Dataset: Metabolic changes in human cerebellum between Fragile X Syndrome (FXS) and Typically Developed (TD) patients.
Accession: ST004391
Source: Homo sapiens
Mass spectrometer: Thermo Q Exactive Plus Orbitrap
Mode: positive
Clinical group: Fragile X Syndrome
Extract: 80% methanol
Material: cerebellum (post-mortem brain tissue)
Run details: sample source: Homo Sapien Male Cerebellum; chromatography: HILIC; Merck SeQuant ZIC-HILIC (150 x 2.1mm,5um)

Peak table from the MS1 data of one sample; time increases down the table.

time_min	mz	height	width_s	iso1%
9.82	294.905	3.3e4	19	-
9.82	212.081	3.1e4	28	-
9.82	186.149	3.0e4	80	-
9.85	127.123	8.8e4	162	-
9.85	770.007	7.0e4	16	-
9.85	770.084	5.8e4	16	-
9.85	715.079	5.0e4	22	-
9.85	320.021	4.9e4	12	-
9.85	152.071	4.0e4	39	-
9.85	140.107	3.2e4	39	-
9.85	136.087	2.5e4	32	-
9.87	414.864	3.2e4	22	-
9.87	139.075	2.0e4	18	-
9.90	447.067	2.3e5	12	16
9.90	243.026	1.2e5	13	-
9.90	324.059	1.1e5	12	-
9.90	212.106	7.7e4	99	-
9.90	261.037	5.4e4	13	-
9.90	112.051	4.7e4	13	-
9.90	413.866	3.6e4	29	-
9.90	346.041	3.4e4	7	-
9.90	182.165	3.2e4	76	-
9.90	295.903	3.0e4	22	-
9.90	508.003	3.0e4	16	-
9.90	94.066	2.9e4	64	-
9.90	185.117	2.9e4	15	-
9.92	219.005	1.6e5	13	-
9.92	273.037	1.3e5	10	-
9.92	336.105	8.1e4	13	-
9.92	158.922	7.1e4	39	-
9.92	334.934	6.6e4	19	-
9.92	140.995	3.7e4	7	-
9.92	183.149	3.6e4	18	-
9.92	111.044	3.3e4	28	-
9.92	392.287	3.1e4	56	-
9.92	420.331	3.1e4	10	-
9.95	313.029	1.1e5	12	-
9.95	237.016	1.1e5	12	-
9.95	293.907	6.0e4	32	-
9.95	262.907	5.5e4	34	-
9.95	236.124	4.4e4	6	-
9.95	134.081	4.4e4	19	-
9.95	278.881	3.8e4	29	-
9.95	170.118	3.7e4	70	-
9.95	336.882	3.6e4	32	-
9.95	240.925	3.0e4	20	-
9.95	200.165	2.8e4	22	-
9.97	260.197	2.3e5	16	15
9.97	191.066	1.9e5	10	-
9.97	237.955	1.4e5	45	-
9.97	289.162	1.3e5	12	-
9.97	122.072	5.9e4	39	-
9.97	257.671	5.5e4	20	-
9.97	320.145	4.0e4	9	-
9.97	173.056	3.5e4	7	-
9.97	155.118	2.9e4	41	-
9.97	153.102	2.4e4	16	-
10.00	261.155	1.1e5	13	-
10.00	203.007	7.7e4	66	-
10.00	715.222	5.8e4	18	-
10.00	259.176	5.4e4	57	-
10.00	388.181	4.8e4	34	-
10.00	298.137	4.2e4	12	-
10.00	769.930	4.1e4	18	-
10.00	213.048	3.1e4	9	-
10.00	124.059	2.9e4	16	-
10.00	212.165	2.4e4	19	-
10.00	532.439	2.4e4	23	-
10.00	100.040	2.4e4	12	-
10.02	133.076	2.7e5	10	-
10.04	236.957	2.9e5	39	-
10.04	205.155	1.9e5	18	-
10.04	238.952	1.1e5	64	-
10.04	212.957	4.3e4	37	-
10.04	124.112	2.3e4	15	-
10.04	418.379	2.3e4	18	-
10.07	265.112	1.4e5	31	-
10.07	316.198	7.8e4	28	-
10.07	215.094	4.1e4	88	-
10.07	315.889	4.0e4	29	-
10.07	758.221	2.4e4	12	-
10.09	142.948	2.7e5	42	-
10.09	90.055	2.2e5	7	-
10.09	129.066	1.8e5	7	-
10.09	137.046	1.5e5	80	-
10.09	316.212	5.5e4	64	-
10.09	120.102	3.0e4	29	-
10.09	87.056	2.9e4	15	-
10.09	166.086	2.9e4	18	-
10.09	181.122	2.8e4	13	-
10.09	117.066	2.7e4	19	-
10.09	173.165	2.7e4	15	-
10.09	157.097	2.6e4	15	-
10.09	158.165	2.4e4	13	-
10.09	97.040	2.4e4	29	-
10.09	114.055	2.2e4	13	-
10.12	589.044	4.9e4	12	-
10.12	612.120	4.4e4	9	-
10.12	833.923	4.2e4	7	-
10.12	133.097	2.9e4	18	-
10.14	405.009	1.6e5	13	-
10.14	584.089	1.0e5	13	-
10.14	422.036	8.5e4	13	-
10.14	164.136	3.3e4	13	-
10.14	234.939	3.1e4	16	-
10.14	143.118	2.9e4	23	-
10.14	202.144	2.2e4	20	-
10.14	150.091	2.1e4	13	-
10.14	266.115	2.1e4	18	-
10.14	252.144	1.9e4	10	-
10.17	291.130	5.8e4	10	-
10.17	252.169	4.3e4	50	-
10.17	270.148	3.5e4	35	-
10.17	180.904	3.1e4	26	-
10.17	715.362	3.0e4	10	-
10.17	136.062	2.7e4	18	-
10.17	143.040	2.5e4	34	-
10.17	250.927	2.3e4	10	-
10.17	484.116	2.3e4	16	-
10.19	205.118	9.0e4	12	-
10.19	150.991	3.3e4	50	-
10.19	119.957	2.4e4	13	-
10.21	709.515	2.8e4	9	-
10.21	297.242	2.6e4	15	-
10.21	147.065	2.5e4	22	-
10.24	133.076	2.6e5	40	-
10.24	152.057	8.0e4	10	-
10.24	216.878	2.9e4	15	-
10.24	229.235	2.2e4	15	-
10.26	386.047	1.2e5	10	-
10.26	711.791	5.4e4	13	-
10.26	222.962	3.4e4	9	-
10.26	308.127	3.2e4	9	-
10.26	402.021	3.0e4	6	-
10.26	149.060	3.0e4	26	-
10.26	538.083	2.9e4	10	-
10.26	126.103	2.9e4	54	-
10.26	100.040	2.3e4	7	-
10.29	158.992	2.8e4	32	-
10.29	129.139	2.3e4	10	-
10.31	243.026	1.4e5	10	-
10.31	127.039	1.1e5	12	-
10.31	88.079	4.1e4	15	-
10.31	286.990	3.7e4	6	-
10.31	109.102	3.6e4	108	-
10.31	130.123	3.4e4	42	-
10.31	73.077	2.1e4	7	-
10.34	283.019	2.0e5	12	-
10.34	225.016	1.1e5	13	-
10.34	306.094	1.1e5	10	-
10.34	278.063	6.9e4	12	-
10.34	98.985	6.8e4	13	-
10.34	207.005	5.0e4	10	-
10.34	407.571	4.8e4	19	-
10.34	265.008	3.3e4	6	-
10.34	305.001	3.2e4	7	-
10.36	212.085	7.8e4	41	-
10.36	188.176	4.0e4	51	-
10.36	137.025	2.4e4	34	-
10.36	141.091	2.3e4	35	-
10.36	188.092	2.3e4	70	-
10.36	133.101	2.1e4	15	-
10.39	427.095	1.3e5	13	-
10.39	214.180	3.0e4	67	-
10.39	171.157	2.8e4	10	-
10.39	758.218	2.3e4	10	-
10.41	483.015	2.4e5	12	17
10.41	323.206	6.6e4	32	-
10.41	102.055	4.5e4	15	-
10.41	447.039	4.4e4	12	-
10.43	631.171	2.8e5	7	24
10.43	84.045	1.8e5	13	-
10.43	712.364	1.3e5	12	-
10.43	366.150	5.6e4	10	-
10.43	269.077	5.2e4	7	-
10.43	158.045	4.8e4	9	-
10.43	297.048	3.7e4	9	-
10.43	241.082	3.5e4	10	-
10.43	399.250	2.7e4	47	-
10.43	504.997	2.6e4	7	-
10.46	766.776	2.6e5	23	-
10.46	766.699	2.2e5	22	-
10.46	277.103	2.2e5	10	-
10.46	287.087	1.5e5	10	-
10.46	361.017	1.0e5	12	-
10.46	538.168	9.9e4	12	-
10.46	426.172	8.5e4	10	-
10.46	212.087	8.4e4	26	-
10.46	426.578	4.8e4	18	77
10.46	363.013	4.3e4	6	-
10.46	298.187	3.8e4	9	-
10.46	299.085	3.0e4	6	-
10.46	212.164	2.7e4	29	-
10.46	623.257	2.2e4	15	-
10.48	830.340	1.5e5	9	-
10.48	349.062	8.1e4	12	-
10.48	263.087	4.0e4	13	-
10.48	119.090	3.4e4	50	-
10.48	343.701	3.2e4	28	-
10.48	172.108	2.7e4	10	-
